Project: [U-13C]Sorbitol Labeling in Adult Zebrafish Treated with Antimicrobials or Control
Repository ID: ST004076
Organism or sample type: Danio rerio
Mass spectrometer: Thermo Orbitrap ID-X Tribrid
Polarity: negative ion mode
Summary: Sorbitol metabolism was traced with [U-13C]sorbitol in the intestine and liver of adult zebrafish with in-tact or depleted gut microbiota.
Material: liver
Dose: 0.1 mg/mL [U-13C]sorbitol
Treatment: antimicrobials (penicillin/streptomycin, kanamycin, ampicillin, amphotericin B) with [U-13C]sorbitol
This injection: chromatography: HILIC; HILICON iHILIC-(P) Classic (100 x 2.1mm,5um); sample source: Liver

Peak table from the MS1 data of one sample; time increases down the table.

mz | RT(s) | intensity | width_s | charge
147.045 | 302 | 1.2e4 | 6 | -
99.009 | 302 | 8.8e3 | 7 | -
83.014 | 302 | 4.2e3 | 11 | -
128.007 | 302 | 4.1e3 | 8 | -
147.066 | 302 | 4.0e3 | 10 | -
83.026 | 303 | 4.4e3 | 6 | -
101.025 | 303 | 4.0e3 | 19 | -
131.084 | 303 | 3.6e3 | 15 | -
160.062 | 304 | 8.0e4 | 8 | 1
114.937 | 304 | 5.6e3 | 5 | -
262.018 | 304 | 3.6e3 | 11 | -
73.030 | 305 | 7.5e4 | 3 | -
147.045 | 306 | 1.3e4 | 7 | 1
212.092 | 306 | 4.9e3 | 9 | 1
226.075 | 306 | 3.9e3 | 9 | -
212.090 | 307 | 7.0e3 | 11 | -
99.009 | 307 | 6.2e3 | 4 | -
270.104 | 308 | 4.2e3 | 6 | 1
254.019 | 308 | 3.5e3 | 6 | -
130.084 | 309 | 7.0e3 | 2 | -
141.019 | 309 | 5.9e3 | 9 | -
75.009 | 309 | 3.7e3 | 6 | -
129.019 | 309 | 8.0e3 | 25 | -
99.009 | 309 | 6.9e3 | 10 | -
119.947 | 309 | 4.9e3 | 9 | -
220.084 | 309 | 4.6e3 | 5 | -
187.025 | 309 | 3.3e3 | 11 | -
94.981 | 310 | 3.2e4 | 22 | -
136.892 | 311 | 3.9e3 | 16 | -
256.059 | 311 | 1.3e4 | 22 | -
118.993 | 311 | 8.2e3 | 8 | -
106.041 | 311 | 5.1e3 | 2 | -
248.975 | 311 | 4.0e3 | 23 | -
78.959 | 312 | 4.2e3 | 3 | -
283.079 | 312 | 1.1e5 | 19 | -
151.040 | 312 | 4.0e3 | 8 | -
123.902 | 313 | 6.4e4 | 16 | -
179.046 | 313 | 3.4e3 | 26 | 1
134.895 | 314 | 1.2e4 | 16 | -
141.020 | 314 | 8.6e3 | 16 | -
199.032 | 314 | 3.9e3 | 2 | -
119.032 | 314 | 3.3e3 | 4 | -
217.003 | 314 | 2.9e4 | 14 | 1
284.015 | 315 | 6.8e3 | 7 | -
99.020 | 315 | 4.2e3 | 6 | -
78.959 | 315 | 3.7e3 | 8 | -
162.982 | 315 | 2.9e4 | 11 | -
78.959 | 315 | 6.9e3 | 7 | -
281.041 | 315 | 4.5e3 | 7 | -
125.001 | 315 | 4.0e3 | 7 | -
399.083 | 315 | 3.6e3 | 5 | -
420.128 | 315 | 3.2e3 | 7 | -
75.009 | 317 | 4.8e3 | 7 | -
207.087 | 317 | 7.5e3 | 7 | 1
285.094 | 318 | 9.1e3 | 8 | 1
222.098 | 318 | 6.2e3 | 9 | -
141.020 | 319 | 8.4e3 | 27 | -
99.009 | 319 | 4.9e3 | 5 | -
201.025 | 319 | 3.8e3 | 14 | -
152.002 | 320 | 6.1e3 | 6 | -
141.020 | 320 | 6.0e3 | 21 | -
284.082 | 320 | 5.5e3 | 19 | -
301.057 | 321 | 9.4e4 | 5 | 1
125.900 | 321 | 2.3e4 | 24 | 1
134.866 | 321 | 5.9e3 | 11 | -
123.902 | 321 | 6.5e4 | 7 | -
116.035 | 322 | 1.8e4 | 5 | -
101.024 | 323 | 2.9e4 | 28 | -
114.936 | 323 | 1.6e4 | 21 | -
189.077 | 323 | 1.2e4 | 5 | -
121.031 | 323 | 1.7e4 | 4 | -
133.050 | 323 | 4.9e3 | 5 | -
116.935 | 323 | 4.6e3 | 8 | -
127.077 | 324 | 7.9e4 | 5 | 1
145.014 | 324 | 1.3e4 | 5 | 1
131.091 | 324 | 8.7e4 | 7 | 1
191.020 | 325 | 4.5e4 | 4 | 1
130.091 | 325 | 6.3e3 | 6 | -
130.084 | 325 | 4.9e3 | 5 | -
121.031 | 326 | 3.2e4 | 2 | -
129.019 | 326 | 2.6e4 | 5 | 1
130.090 | 326 | 1.2e4 | 7 | 1
209.970 | 327 | 4.5e3 | 9 | -
99.009 | 327 | 3.9e3 | 8 | -
317.019 | 327 | 3.4e3 | 7 | -
145.051 | 328 | 1.5e4 | 5 | -
79.957 | 328 | 9.6e3 | 7 | -
317.018 | 328 | 3.2e3 | 7 | -
242.079 | 328 | 4.7e4 | 7 | 1
220.082 | 328 | 2.1e4 | 31 | -
209.969 | 328 | 7.4e3 | 8 | -
302.099 | 329 | 9.2e3 | 8 | 1
346.082 | 329 | 7.7e3 | 7 | 1
306.156 | 329 | 4.8e3 | 11 | -
125.899 | 329 | 4.3e3 | 14 | -
174.958 | 329 | 4.1e3 | 5 | -
124.994 | 329 | 9.5e3 | 9 | -
147.030 | 330 | 5.7e3 | 11 | -
165.038 | 330 | 3.6e3 | 2 | -
280.104 | 331 | 9.7e3 | 41 | -
114.936 | 331 | 1.7e4 | 4 | -
144.030 | 331 | 9.3e3 | 10 | -
181.036 | 331 | 5.8e3 | 5 | -
243.011 | 331 | 3.9e3 | 10 | -
117.019 | 332 | 8.3e3 | 49 | -
147.030 | 332 | 5.2e3 | 6 | -
165.038 | 332 | 3.8e3 | 2 | -
181.037 | 334 | 6.0e3 | 7 | -
328.045 | 334 | 4.7e3 | 8 | -
165.039 | 334 | 3.5e3 | 5 | -
94.981 | 334 | 6.4e4 | 25 | -
126.020 | 334 | 4.8e3 | 10 | -
104.021 | 335 | 1.2e4 | 5 | -
133.015 | 335 | 5.3e3 | 7 | -
151.045 | 335 | 4.4e3 | 8 | -
109.040 | 335 | 3.4e3 | 30 | -
118.993 | 335 | 9.0e3 | 5 | -
187.098 | 336 | 6.9e4 | 5 | 1
101.061 | 336 | 3.6e3 | 11 | -
147.030 | 337 | 6.7e3 | 7 | -
101.061 | 337 | 8.1e3 | 40 | -
104.021 | 338 | 2.2e4 | 14 | -
135.030 | 338 | 3.3e3 | 8 | -
322.115 | 339 | 7.1e4 | 6 | 1
114.936 | 339 | 1.7e4 | 11 | -
160.061 | 339 | 3.6e3 | 11 | -
151.061 | 340 | 1.2e4 | 10 | 1
120.035 | 340 | 2.2e4 | 21 | -
270.101 | 340 | 1.4e4 | 42 | 1
168.012 | 340 | 4.1e3 | 19 | -
102.056 | 341 | 9.2e4 | 10 | -
75.009 | 341 | 2.5e4 | 10 | -
179.056 | 341 | 1.1e5 | 8 | 1
307.112 | 341 | 7.1e3 | 7 | 1
99.008 | 341 | 4.4e3 | 5 | -
105.017 | 342 | 7.1e4 | 17 | -
140.994 | 342 | 4.8e3 | 18 | -
165.038 | 343 | 8.0e3 | 15 | -
189.040 | 343 | 7.1e4 | 8 | 1
125.900 | 343 | 2.2e4 | 11 | 1
147.030 | 343 | 6.7e3 | 13 | -
112.988 | 343 | 6.3e3 | 19 | -
159.066 | 343 | 3.8e3 | 24 | -
146.046 | 344 | 3.8e4 | 7 | 1
118.993 | 344 | 9.8e3 | 7 | -
132.066 | 344 | 3.3e3 | 10 | -
99.020 | 344 | 6.3e3 | 70 | -
182.989 | 345 | 1.0e5 | 45 | -
209.023 | 345 | 7.4e3 | 8 | -
76.970 | 345 | 4.8e3 | 30 | -
88.040 | 346 | 6.8e3 | 32 | -
123.902 | 346 | 7.3e4 | 31 | -
106.041 | 346 | 4.2e3 | 7 | -
171.139 | 346 | 3.5e3 | 14 | -
164.057 | 347 | 4.2e3 | 12 | -
76.970 | 347 | 3.5e3 | 8 | -
132.868 | 347 | 1.1e4 | 22 | -
148.043 | 347 | 9.6e3 | 2 | -
160.935 | 347 | 6.9e3 | 23 | -
171.041 | 348 | 3.7e3 | 7 | -
73.030 | 349 | 5.4e4 | 4 | -
123.027 | 349 | 4.8e3 | 32 | -
138.987 | 349 | 6.4e3 | 24 | -
134.865 | 349 | 5.2e3 | 13 | -
78.959 | 349 | 5.1e3 | 27 | -
136.863 | 349 | 3.4e3 | 5 | -
116.928 | 350 | 7.0e3 | 27 | -
187.072 | 350 | 7.9e3 | 6 | 1
111.020 | 350 | 5.1e3 | 19 | -
114.936 | 351 | 1.9e4 | 10 | -
156.001 | 352 | 7.0e3 | 27 | -
87.045 | 352 | 3.6e3 | 20 | -
96.970 | 352 | 1.6e4 | 27 | -
173.009 | 352 | 3.7e3 | 22 | -
166.054 | 352 | 3.5e3 | 30 | -
182.989 | 353 | 1.1e5 | 21 | -
174.956 | 353 | 2.1e4 | 24 | -
112.052 | 353 | 1.4e4 | 94 | -
147.030 | 353 | 9.2e3 | 4 | -
148.063 | 353 | 7.1e3 | 5 | -
151.043 | 353 | 5.2e3 | 31 | -
121.031 | 355 | 9.4e4 | 13 | -
147.030 | 356 | 7.4e3 | 5 | -
215.082 | 356 | 5.8e3 | 10 | 1
270.945 | 356 | 4.1e3 | 11 | -
169.098 | 356 | 4.1e3 | 50 | -
99.009 | 356 | 3.6e3 | 14 | -
80.917 | 357 | 6.9e4 | 5 | -
119.947 | 357 | 8.2e3 | 16 | -
272.944 | 357 | 4.0e3 | 14 | -
101.061 | 357 | 4.3e3 | 4 | -
157.123 | 358 | 2.7e4 | 114 | -
83.025 | 359 | 1.4e4 | 79 | -
141.020 | 359 | 8.0e3 | 13 | -
141.019 | 359 | 6.4e3 | 12 | -
87.003 | 359 | 5.1e3 | 23 | -
113.000 | 359 | 4.2e3 | 8 | -
150.056 | 360 | 5.5e3 | 8 | -
105.018 | 360 | 3.7e3 | 2 | -
120.038 | 361 | 2.2e4 | 8 | 1
